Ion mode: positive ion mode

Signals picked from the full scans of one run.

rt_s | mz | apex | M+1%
168 | 238.090 | 5.9e1 | -
168 | 139.986 | 8.1e1 | -
168 | 182.961 | 7.5e1 | -
168 | 125.963 | 6.3e1 | -
168 | 178.991 | 3.8e1 | -
168 | 378.838 | 2.4e1 | -
169 | 383.842 | 3.3e1 | -
169 | 149.932 | 5.7e1 | -
169 | 281.049 | 3.3e1 | -
169 | 304.843 | 2.4e1 | -
170 | 381.840 | 2.6e1 | -
171 | 100.958 | 3.0e1 | -
171 | 267.890 | 2.5e1 | -
171 | 339.810 | 2.3e1 | -
172 | 382.840 | 3.8e1 | -
173 | 140.950 | 7.5e1 | -
173 | 300.854 | 2.3e1 | -
174 | 161.968 | 2.3e1 | -
175 | 284.987 | 4.4e1 | -
175 | 386.841 | 3.3e1 | -
175 | 119.960 | 3.2e1 | -
175 | 177.051 | 4.2e1 | -
175 | 201.968 | 3.3e1 | -
175 | 385.835 | 3.2e1 | -
175 | 130.061 | 2.7e1 | -
176 | 159.967 | 3.5e1 | -
176 | 388.836 | 2.6e1 | -
177 | 116.967 | 3.9e1 | -
177 | 108.962 | 2.5e1 | -
178 | 149.934 | 4.8e1 | -
178 | 135.972 | 2.3e1 | -
178 | 382.834 | 4.1e1 | -
179 | 147.936 | 5.7e1 | -
179 | 281.048 | 3.8e1 | -
179 | 298.086 | 3.7e1 | -
179 | 471.186 | 3.2e1 | -
180 | 178.991 | 5.2e1 | -
180 | 100.956 | 2.8e1 | -
180 | 591.008 | 2.6e1 | -
180 | 160.078 | 3.0e1 | -
181 | 177.055 | 3.4e1 | -
182 | 381.832 | 3.1e1 | -
183 | 142.989 | 5.8e1 | -
183 | 493.972 | 5.4e1 | -
183 | 386.836 | 3.6e1 | -
183 | 481.969 | 2.6e1 | -
183 | 112.014 | 2.5e1 | -
184 | 119.959 | 2.9e1 | -
184 | 154.965 | 8.4e1 | -
184 | 178.989 | 4.9e1 | -
185 | 381.064 | 9.8e1 | -
185 | 191.028 | 4.8e1 | -
185 | 118.962 | 2.3e1 | -
185 | 140.991 | 9.7e1 | -
185 | 147.935 | 7.0e1 | -
185 | 188.972 | 2.3e1 | -
186 | 112.955 | 2.7e1 | -
186 | 140.994 | 9.7e1 | -
186 | 140.949 | 9.3e1 | -
187 | 154.022 | 5.5e1 | -
188 | 139.986 | 8.6e1 | -
188 | 384.017 | 7.7e1 | -
188 | 128.950 | 6.2e1 | -
188 | 386.007 | 4.6e1 | -
188 | 390.987 | 4.0e1 | -
188 | 382.015 | 3.6e1 | -
188 | 251.980 | 3.5e1 | -
188 | 425.040 | 7.5e1 | -
188 | 155.033 | 3.9e1 | -
188 | 146.061 | 3.7e1 | -
189 | 209.090 | 7.0e1 | -
189 | 192.061 | 5.7e1 | -
189 | 221.088 | 3.9e1 | -
189 | 191.031 | 6.5e1 | -
189 | 483.039 | 4.2e1 | -
190 | 445.019 | 7.2e1 | -
190 | 140.047 | 3.2e1 | -
190 | 447.016 | 3.0e1 | -
190 | 298.855 | 2.4e1 | -
191 | 149.931 | 5.7e1 | -
192 | 384.836 | 3.9e1 | -
192 | 383.838 | 3.5e1 | -
192 | 186.979 | 7.1e1 | -
192 | 333.138 | 4.4e1 | -
192 | 135.969 | 2.8e1 | -
194 | 386.833 | 3.3e1 | -
195 | 383.834 | 3.3e1 | -
195 | 156.968 | 2.4e1 | -
195 | 147.932 | 5.8e1 | -
195 | 380.837 | 4.1e1 | -
195 | 149.024 | 3.1e1 | -
195 | 185.985 | 2.4e1 | -
196 | 178.990 | 4.7e1 | -
196 | 142.988 | 4.6e1 | -
197 | 385.035 | 8.3e1 | -
197 | 126.966 | 2.9e1 | -
197 | 149.929 | 5.8e1 | -
199 | 472.074 | 4.9e1 | -
199 | 190.046 | 4.8e1 | -
199 | 379.989 | 3.3e1 | -
